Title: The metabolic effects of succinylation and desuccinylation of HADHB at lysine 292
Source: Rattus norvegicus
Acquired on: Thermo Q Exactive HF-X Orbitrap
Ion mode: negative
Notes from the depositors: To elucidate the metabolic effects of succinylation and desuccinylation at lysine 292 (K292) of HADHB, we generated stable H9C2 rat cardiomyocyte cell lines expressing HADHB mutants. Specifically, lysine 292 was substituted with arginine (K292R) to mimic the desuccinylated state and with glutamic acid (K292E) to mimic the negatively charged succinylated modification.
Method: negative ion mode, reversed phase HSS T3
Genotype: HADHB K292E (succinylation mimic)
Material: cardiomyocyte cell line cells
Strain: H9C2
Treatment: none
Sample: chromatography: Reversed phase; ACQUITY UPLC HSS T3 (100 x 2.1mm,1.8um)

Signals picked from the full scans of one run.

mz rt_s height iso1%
88.039 15 6.7e6 -
88.039 19 6.5e6 -
88.039 21 6.3e6 -
87.008 22 1.2e7 -
201.024 35 7.9e6 17
305.022 39 2.7e8 9
387.027 39 2.4e8 11
223.019 39 2.1e8 7
469.026 39 1.6e8 15
551.034 39 1.3e8 17
633.035 39 9.9e7 18
715.035 39 7.5e7 23
797.043 39 4.4e7 22
879.038 39 2.5e7 25
485.000 39 1.1e7 -
961.054 39 1.1e7 30
567.004 39 1.0e7 -
649.010 39 9.6e6 -
320.996 39 8.2e6 -
731.010 39 7.1e6 -
127.000 39 6.8e6 -
141.015 40 9.6e8 4
96.959 41 3.6e8 -
402.994 41 1.0e8 11
606.075 41 9.0e7 -
178.962 41 3.2e7 -
200.945 41 2.6e7 -
96.969 41 2.4e9 -
78.958 41 4.3e8 -
273.038 41 6.4e7 -
260.976 41 5.5e7 -
364.959 41 2.2e7 -
156.990 41 1.4e7 -
178.972 42 2.1e8 -
216.928 42 2.0e8 -
132.029 42 2.6e7 -
154.927 43 1.6e8 -
156.925 43 5.1e7 -
234.867 43 4.1e7 -
236.865 43 2.5e7 -
292.828 43 2.1e7 -
332.845 43 1.5e7 -
414.783 43 1.2e7 -
334.841 43 9.4e6 -
294.888 43 8.2e6 -
212.886 44 4.0e7 -
272.842 44 3.5e7 -
270.845 44 3.5e7 -
352.780 44 2.3e7 -
330.800 44 2.3e7 -
214.883 44 2.3e7 -
468.696 44 1.3e7 26
526.655 44 9.2e6 -
214.836 44 8.2e6 -
486.664 44 6.6e6 -
506.672 44 6.5e6 -
92.927 45 1.1e9 -
94.924 45 7.1e8 -
268.801 45 1.5e8 -
152.883 45 1.4e8 -
150.885 45 1.3e8 -
96.921 45 1.2e8 -
270.797 45 1.0e8 -
266.804 45 9.5e7 -
210.841 45 8.7e7 -
208.844 45 6.4e7 -
326.759 45 6.0e7 -
328.756 45 4.4e7 -
212.839 45 4.3e7 -
154.880 45 4.2e7 -
272.794 45 3.0e7 -
324.761 45 3.0e7 -
284.775 45 2.5e7 -
108.901 45 2.3e7 -
560.593 45 2.1e7 -
562.586 45 2.0e7 -
330.752 45 1.9e7 -
502.633 45 1.8e7 -
286.772 45 1.8e7 -
110.898 45 1.6e7 -
558.593 45 1.5e7 -
446.671 45 1.4e7 -
344.731 45 1.3e7 -
342.733 45 1.3e7 -
576.564 45 1.1e7 -
226.815 45 1.1e7 -
382.719 45 9.6e6 -
578.561 45 8.9e6 -
460.646 45 8.8e6 -
224.819 45 8.3e6 -
400.691 45 7.4e6 -
288.769 45 7.3e6 -
340.736 45 7.1e6 -
584.634 45 6.9e6 -
796.416 45 6.8e6 -
574.561 45 6.2e6 -
295.049 46 2.5e7 8
384.716 46 2.4e7 -
386.713 46 2.1e7 -
444.672 46 2.0e7 -
442.674 46 1.8e7 -
282.777 46 1.6e7 -
500.636 46 1.3e7 21
388.713 46 1.0e7 -
564.582 46 8.8e6 -
528.654 46 8.2e6 -
440.680 46 7.9e6 -
402.689 46 7.0e6 -
504.677 46 6.3e6 -
146.045 46 5.5e7 6
388.758 46 2.3e7 -
418.110 46 2.1e7 -
328.803 46 1.9e7 -
504.628 46 1.6e7 -
386.761 46 1.5e7 -
390.757 46 1.5e7 -
204.004 46 1.1e7 -
544.625 46 7.5e6 -
420.108 46 7.1e6 -
139.984 47 1.3e7 -
470.697 47 9.2e6 -
128.034 48 3.8e7 7
195.044 48 2.7e7 -
306.077 48 2.2e7 -
191.019 48 1.6e7 -
133.013 48 1.1e7 -
185.993 48 7.5e6 -
234.887 49 2.4e7 -
232.890 49 2.3e7 -
116.070 49 1.6e7 -
174.930 49 1.5e7 -
350.805 49 1.5e7 -
348.806 49 1.1e7 -
176.927 49 9.1e6 -
466.720 49 6.3e6 -
116.971 49 1.6e8 2
292.844 49 3.7e7 -
290.848 49 2.9e7 -
372.851 49 1.0e7 -
374.852 49 8.4e6 -
236.884 49 8.3e6 -
130.086 49 8.2e6 -
338.937 49 7.1e6 -
89.023 50 1.6e8 4
146.982 50 2.5e7 -
314.892 50 1.8e7 -
316.890 50 1.7e7 -
294.842 50 1.7e7 -
256.934 50 1.4e7 -
198.975 50 1.3e7 -
258.931 50 9.8e6 -
236.931 50 9.4e6 -
148.979 50 8.4e6 -
178.972 51 1.8e7 -
119.034 51 1.4e7 -
352.804 51 7.7e6 -
94.989 52 1.0e7 -
280.978 57 1.0e7 -
338.937 57 7.5e6 -
141.015 58 1.5e8 5
223.019 58 1.6e7 -
114.055 58 1.1e7 -
179.056 58 7.6e6 -
101.023 58 6.4e6 -
237.091 58 8.6e7 9
124.006 58 5.7e7 -
145.061 58 4.9e7 7
118.050 58 2.5e7 -
295.049 58 2.2e7 9
139.983 58 2.0e7 -
88.039 58 1.3e7 -
181.965 58 9.8e6 -
146.045 59 1.3e8 5
215.032 59 1.1e8 6
160.841 59 5.3e7 -
162.838 59 4.9e7 -
132.029 59 1.7e7 -
164.835 59 1.6e7 -
102.055 59 7.2e6 -
218.103 59 7.0e6 -
78.958 60 1.2e8 -
272.842 60 2.2e7 -
214.883 60 2.2e7 -
270.845 60 2.0e7 -
197.807 60 1.7e7 -
418.110 60 1.6e7 17
195.810 60 1.4e7 -
330.800 60 1.4e7 -
328.804 60 1.1e7 -
195.051 60 1.1e7 -
334.841 60 9.4e6 -
199.804 60 9.2e6 -
256.059 60 7.8e6 -
388.758 60 7.0e6 -
392.801 60 6.6e6 -
154.927 61 1.3e8 -
132.945 61 9.2e7 -
156.925 61 3.9e7 -
212.886 61 3.4e7 -
134.942 61 3.2e7 -
274.887 61 2.1e7 -
332.844 61 1.3e7 -
332.799 61 7.1e6 -
390.802 61 6.7e6 -
248.862 61 6.5e6 -
274.839 61 6.3e6 -
276.883 61 6.2e6 -
78.958 66 1.5e8 -
229.048 66 1.1e7 -
133.013 67 5.6e7 5
281.054 67 1.1e7 -
216.928 67 5.9e7 -
336.887 67 2.7e7 -
314.904 67 1.9e7 -
456.844 67 1.0e7 -
394.845 67 1.0e7 -
434.863 67 8.3e6 -
198.917 67 8.1e6 -
96.969 68 1.6e9 0
194.945 68 9.8e7 -
302.533 68 4.5e7 -
176.935 68 2.5e7 -
249.039 68 9.2e6 -
134.894 68 8.6e6 -
303.034 68 8.0e6 -
187.039 68 7.5e6 -
273.038 68 6.6e6 -
195.044 69 3.5e8 7
306.077 69 3.3e8 12
96.959 69 2.6e8 -
426.021 69 1.8e8 13
112.936 69 8.1e7 -
402.994 69 5.3e7 9
151.062 69 5.1e7 5
606.075 69 3.8e7 20
134.046 69 3.3e7 -
540.051 69 3.2e7 18
305.068 69 2.8e7 -
404.052 69 2.1e7 -
760.081 69 1.8e7 27
148.043 69 1.8e7 -
87.008 69 1.6e7 -
442.015 69 1.5e7 -
194.038 69 1.5e7 -
323.027 69 1.0e7 -
111.008 69 1.0e7 -
272.089 69 1.0e7 -
125.000 69 1.0e7 -
402.010 69 9.4e6 -
278.043 69 9.3e6 -
184.985 69 8.7e6 -
111.019 69 8.5e6 -
114.027 69 7.7e6 -
338.988 69 7.3e6 -
170.023 69 6.7e6 -
362.050 69 6.3e6 -
89.023 70 4.0e8 3
191.018 70 1.9e8 8
128.034 70 1.8e8 6
346.055 70 1.2e8 13
180.066 70 1.1e8 11
611.145 70 5.2e7 26
199.036 70 5.0e7 -
662.101 70 2.6e7 25
145.013 70 1.7e7 -
444.032 70 1.5e7 -
328.059 70 1.2e7 -
98.955 70 1.0e7 -
243.063 70 9.9e6 -
189.033 70 9.1e6 -
216.043 70 8.5e6 -
187.000 70 8.4e6 -
151.025 70 6.9e6 -
88.039 70 6.6e6 -
279.039 70 3.7e7 9
266.022 70 3.1e7 13
168.046 71 2.0e8 10
204.022 71 2.0e7 10
226.004 72 1.1e7 -
274.888 72 1.1e7 -
116.070 72 9.5e6 -
137.130 73 2.8e8 7
94.924 73 1.6e7 -
130.086 73 3.8e8 6
188.045 74 7.4e6 -
117.018 76 1.6e7 -
88.039 76 9.6e6 -
160.841 76 7.6e6 -
114.055 77 9.2e6 -
180.066 79 2.6e7 11
218.103 80 7.6e6 12
305.053 82 6.3e6 12
92.927 87 1.5e7 -
116.971 87 9.4e6 -
365.135 89 9.1e6 18
178.972 90 1.3e7 -
115.039 91 1.0e8 5
302.065 91 4.3e7 12
134.046 91 2.1e7 6
326.110 91 1.4e7 17
92.927 103 1.2e7 -
94.924 103 7.4e6 -
222.030 106 2.0e7 9
164.071 106 3.8e8 10
284.031 106 1.3e7 12
147.044 106 8.9e6 8
262.048 106 6.6e6 12
246.075 107 1.8e7 13
351.133 107 1.3e7 19
83.024 107 7.1e6 -
101.023 109 1.6e7 -
293.054 109 7.5e6 12
117.055 111 1.6e7 6
83.024 114 7.7e6 -
98.024 114 7.1e6 -
141.016 115 5.1e7 5
265.093 116 6.7e6 10
505.988 118 1.5e7 -
338.062 121 1.0e7 11
254.080 122 2.0e7 9
218.103 123 3.0e8 10
316.080 123 1.8e7 12
276.061 123 1.3e7 -
146.081 123 6.8e6 7
300.107 124 9.8e6 -
89.023 126 5.0e7 -
83.024 126 7.3e6 -
514.212 129 1.1e7 50
94.924 129 6.4e6 -
290.117 135 1.1e7 13
208.114 135 2.9e8 12
207.107 135 2.1e7 -
266.071 135 1.7e7 12
328.073 135 9.6e6 13
244.089 135 9.4e6 11
439.215 135 8.6e6 28
306.092 135 8.1e6 16
417.235 135 7.9e6 22
120.074 135 6.2e6 -
434.184 136 9.1e6 25
116.050 136 8.0e6 -
412.203 136 7.2e6 32
203.082 137 1.9e8 12
261.040 137 1.2e7 10
239.059 137 6.8e6 12
323.041 137 6.7e6 -
285.085 138 7.3e6 17
117.055 139 1.8e7 6
198.032 142 1.8e8 9
280.035 142 9.5e6 12
255.991 142 8.8e6 10
181.050 144 9.3e6 13
492.699 145 2.6e7 47
449.184 147 2.0e7 47
219.563 149 6.4e6 28
167.020 152 9.3e6 -
87.008 154 1.1e7 -
89.023 155 4.5e7 -
129.055 156 5.3e8 6
211.058 156 6.2e6 10
112.051 158 6.7e6 8
134.046 161 3.9e7 6
332.060 161 3.3e7 14
356.103 161 2.4e7 16
296.082 161 8.5e6 12
89.023 164 4.6e7 -
165.018 166 9.5e6 7
771.316 166 9.2e6 37
87.008 169 1.1e7 -
87.008 178 1.0e7 -
87.044 185 1.1e7 5
89.023 190 4.4e7 -
87.008 190 1.1e7 -
231.069 191 3.5e7 11
438.667 198 1.0e7 42
131.071 199 4.1e7 7
87.008 199 1.0e7 -
186.113 202 1.1e7 11
209.045 202 9.3e6 13
213.963 204 6.7e6 8
274.111 206 8.8e7 13
196.134 206 1.6e7 11
296.093 206 1.1e7 14
240.124 206 6.5e6 13
121.028 208 3.2e7 8
307.112 214 9.9e7 17
229.134 214 2.2e7 -
171.065 214 1.1e7 8
351.101 214 7.9e6 -
173.081 216 1.6e7 11
87.008 217 1.1e7 -
159.102 221 2.3e7 9
151.039 223 8.6e6 8
143.070 225 6.8e6 -
137.023 229 2.6e7 7
573.272 231 1.8e7 30
353.048 238 6.3e7 21
89.023 238 4.2e7 -
101.060 238 1.0e7 6
157.086 240 1.7e7 -
